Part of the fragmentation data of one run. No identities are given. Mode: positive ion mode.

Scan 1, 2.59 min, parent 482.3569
Large (over 25%): 89.0533	104.1084	133.0841	184.0740	482.3624
Small (up to 25%): 44.0475	86.0959	177.1155	283.1673	341.2732	341.2888	341.3148

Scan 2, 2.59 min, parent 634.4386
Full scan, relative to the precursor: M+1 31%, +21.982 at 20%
Large (over 25%): 184.0702	493.3746	493.4027	634.4398
Small (up to 25%): 394.1954	493.4183	616.3807

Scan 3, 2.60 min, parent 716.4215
Large (over 25%): 184.0721	575.4963	657.3596	657.3884	716.4157
Small (up to 25%): 86.0946	339.2928	503.2651	503.2998	503.3218	533.3307	575.5569	655.4083	714.4650

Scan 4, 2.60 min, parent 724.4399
Large (over 25%): 184.0740	361.2475	361.2556	364.2612	364.2799	425.2216	566.2833	665.4838	681.4745	681.5112	724.4306	724.4457
Small (up to 25%): 222.0884	279.2626	341.1175	364.2477	425.1898	425.2564	453.2133	509.2884	537.3298	566.2933	566.3401	575.4828	594.3201	600.4680	600.5093	664.4583	665.3569	665.4438	716.3969

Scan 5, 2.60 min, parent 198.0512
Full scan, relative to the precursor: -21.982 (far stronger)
Large (over 25%): 68.0432

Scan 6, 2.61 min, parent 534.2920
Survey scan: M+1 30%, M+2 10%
Large (over 25%): 104.1099	475.2108	475.2353

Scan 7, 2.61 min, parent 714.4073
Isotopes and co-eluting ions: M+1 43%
Large (over 25%): 531.3436	655.3116	655.3475	714.3978
Small (up to 25%): 86.0985	162.9580	184.0760	573.4859	573.5060	638.4603	655.4123	655.4374	697.5368

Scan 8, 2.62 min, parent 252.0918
Large (over 25%): 165.0455	174.1063	207.0905	237.0522	237.0674	252.0952
Small (up to 25%): 132.0729	148.0157	159.0886	174.1230	191.0598	207.0744	207.0986

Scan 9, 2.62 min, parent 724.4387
Large (over 25%): 184.0760	665.4588
Small (up to 25%): 222.0780	341.1125	361.2771	364.2533	366.2084	425.2074	425.2190	425.2364	425.2480	453.2315	453.2524	494.2492	494.2774	537.3008	541.4750	566.2769	566.3204	582.2822	594.3204	664.4623	665.3428	681.4786

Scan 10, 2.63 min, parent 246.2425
Large (over 25%): 56.0487	74.0591	93.0692	113.0234	113.0354	114.0371	136.0673	174.0897	175.0905	175.1109	232.1729

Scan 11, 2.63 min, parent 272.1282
Large (over 25%): 43.0175	93.0679	107.0816	123.0485	123.0750	125.0455	125.0880	136.0624	140.0763	165.0708	230.1453

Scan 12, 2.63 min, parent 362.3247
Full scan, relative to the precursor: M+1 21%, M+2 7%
Large (over 25%): 70.0621	106.0850	132.0988	176.1389	194.1489	256.2533	274.2671	300.2736	318.2948

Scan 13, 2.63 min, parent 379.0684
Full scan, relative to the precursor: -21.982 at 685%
Large (over 25%): 62.9828	203.9981	204.0162	238.0464
Small (up to 25%): 83.0450	89.0520	148.0278	164.0163	204.0122	220.0139	233.0623	238.0269	286.2665	287.2779

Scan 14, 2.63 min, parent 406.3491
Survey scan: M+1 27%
Large (over 25%): 256.2668	362.3383	406.3434
Small (up to 25%): 176.1240	238.1570

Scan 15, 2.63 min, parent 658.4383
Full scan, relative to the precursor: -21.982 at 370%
Large (over 25%): 599.3120	599.3636	658.4342
Small (up to 25%): 89.0626	133.0858	184.0741	459.2496	459.2888	475.3304	475.3610	475.3794	517.3979	636.4417	640.3580

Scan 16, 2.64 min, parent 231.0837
Large (over 25%): 110.0656	134.0602	148.0876	149.0639	149.0759	171.0586

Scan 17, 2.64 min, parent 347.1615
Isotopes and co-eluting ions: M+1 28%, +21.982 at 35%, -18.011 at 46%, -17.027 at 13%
Large (over 25%): 86.0021	109.1007	119.0858	137.0937	154.1157	162.0212	169.0612	177.0708	186.1485	195.0840	205.9819	212.1074	212.1237	244.1250	244.1425	244.1557	244.1733	287.1350

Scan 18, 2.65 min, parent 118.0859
Large (over 25%): 58.0654	72.0807	91.0509

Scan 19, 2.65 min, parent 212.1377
Large (over 25%): 45.0312	70.0645	88.0734	90.0787	90.0853	106.0907	107.0932	108.0873	112.1080	120.0892

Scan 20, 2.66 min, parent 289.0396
Large (over 25%): 87.9732

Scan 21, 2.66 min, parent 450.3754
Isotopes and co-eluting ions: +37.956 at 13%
Large (over 25%): 450.3789
Small (up to 25%): 89.0599

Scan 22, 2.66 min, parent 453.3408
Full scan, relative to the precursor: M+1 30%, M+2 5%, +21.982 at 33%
Large (over 25%): 435.3422
Small (up to 25%): 209.1705	226.1887	322.2530	339.2774	435.3656

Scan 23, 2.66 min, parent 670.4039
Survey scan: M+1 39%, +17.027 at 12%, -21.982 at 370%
Large (over 25%): 487.3288	487.3567	487.3753	611.3049	611.3779	670.3978
Small (up to 25%): 86.0946

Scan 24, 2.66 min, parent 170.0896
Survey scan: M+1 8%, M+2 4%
Large (over 25%): 83.0591	93.0448	110.0715	134.0602
Small (up to 25%): 56.0508	81.0492	81.0568	82.0530	106.0632	124.0747	152.0675

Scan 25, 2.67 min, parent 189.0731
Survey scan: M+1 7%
Large (over 25%): 66.0344	70.0668	83.0565	93.0434	107.0525	110.0671	119.0904	130.0619	144.0608

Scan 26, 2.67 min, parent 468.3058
Large (over 25%): 89.0560	89.0652	104.1042	133.0922	177.1006	184.0683	450.2954

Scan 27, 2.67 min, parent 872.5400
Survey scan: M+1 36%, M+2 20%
Large (over 25%): 855.4904	855.5274	855.5521	872.5452
Small (up to 25%): 89.0533	133.0793	523.2894	577.4805	661.3868	664.4622	723.5121	723.5801	726.5353

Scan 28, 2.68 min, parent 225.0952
Large (over 25%): 101.9433	101.9547	112.0529	114.0670

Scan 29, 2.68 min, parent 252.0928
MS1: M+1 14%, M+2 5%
Large (over 25%): 159.0921	165.0436	207.0965	237.0737
Small (up to 25%): 132.0696	174.1230	191.0617	191.0811	207.0804	252.0951

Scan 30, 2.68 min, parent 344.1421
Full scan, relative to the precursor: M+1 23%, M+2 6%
Large (over 25%): 237.0651	252.0996	266.1570
Small (up to 25%): 85.0262	89.0586	98.9842	205.0732	207.0925	215.0604	225.1332	226.1548	241.2352	241.2483	251.0810	252.1487	301.0726	327.0865

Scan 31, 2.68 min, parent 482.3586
Large (over 25%): 89.0573	104.1056	133.0825	133.0954	184.0702	283.1578
Small (up to 25%): 60.0774	85.0339	86.0907	283.1720	341.2603

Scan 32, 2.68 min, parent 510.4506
Large (over 25%): 85.0300	510.4434
Small (up to 25%): 104.1056	184.0683

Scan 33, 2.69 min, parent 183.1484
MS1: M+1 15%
Large (over 25%): 77.0379	80.9733	83.0629	98.9870	105.0281	125.1099
Small (up to 25%): 82.0109	95.0603

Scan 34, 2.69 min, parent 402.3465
Large (over 25%): 85.0287	86.0294	243.0874	252.0818	258.1101

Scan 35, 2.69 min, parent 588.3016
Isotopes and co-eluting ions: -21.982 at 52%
Large (over 25%): 162.9436	471.2580	529.1883	529.2174	529.2433	529.2723	530.3333

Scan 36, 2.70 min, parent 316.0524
Large (over 25%): 80.9443	80.9493	114.0716	136.0591
Small (up to 25%): 73.0239	83.0425	114.0596	157.0728	158.0765	256.0937	256.1116	258.0764	258.0990	298.2656

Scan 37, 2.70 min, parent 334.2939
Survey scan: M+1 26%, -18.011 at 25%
Large (over 25%): 132.0972	136.0608

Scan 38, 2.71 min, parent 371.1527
Large (over 25%): 136.0460	136.0591	268.2590
Small (up to 25%): 57.0675	73.0432	89.0520	89.0587	101.0600	111.0393	129.0495	136.0706	240.2238	258.0967	258.1035	266.9808	267.0038	268.2405

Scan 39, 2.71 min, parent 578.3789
Large (over 25%): 184.0723	578.3726
Small (up to 25%): 133.0777	184.0570	268.2728	437.3031	465.1740	535.2119

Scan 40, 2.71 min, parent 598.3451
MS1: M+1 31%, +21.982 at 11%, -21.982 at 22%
Large (over 25%): 184.0703
Small (up to 25%): 186.0814	222.0865	487.2143	598.3492

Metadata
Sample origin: Homo sapiens
Acquired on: ABI Sciex 6600 TripleTOF
Study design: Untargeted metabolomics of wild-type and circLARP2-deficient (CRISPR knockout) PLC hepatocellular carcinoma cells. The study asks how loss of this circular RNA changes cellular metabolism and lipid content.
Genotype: wild type
Strain: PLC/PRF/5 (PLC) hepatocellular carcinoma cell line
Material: Cultured cells
Run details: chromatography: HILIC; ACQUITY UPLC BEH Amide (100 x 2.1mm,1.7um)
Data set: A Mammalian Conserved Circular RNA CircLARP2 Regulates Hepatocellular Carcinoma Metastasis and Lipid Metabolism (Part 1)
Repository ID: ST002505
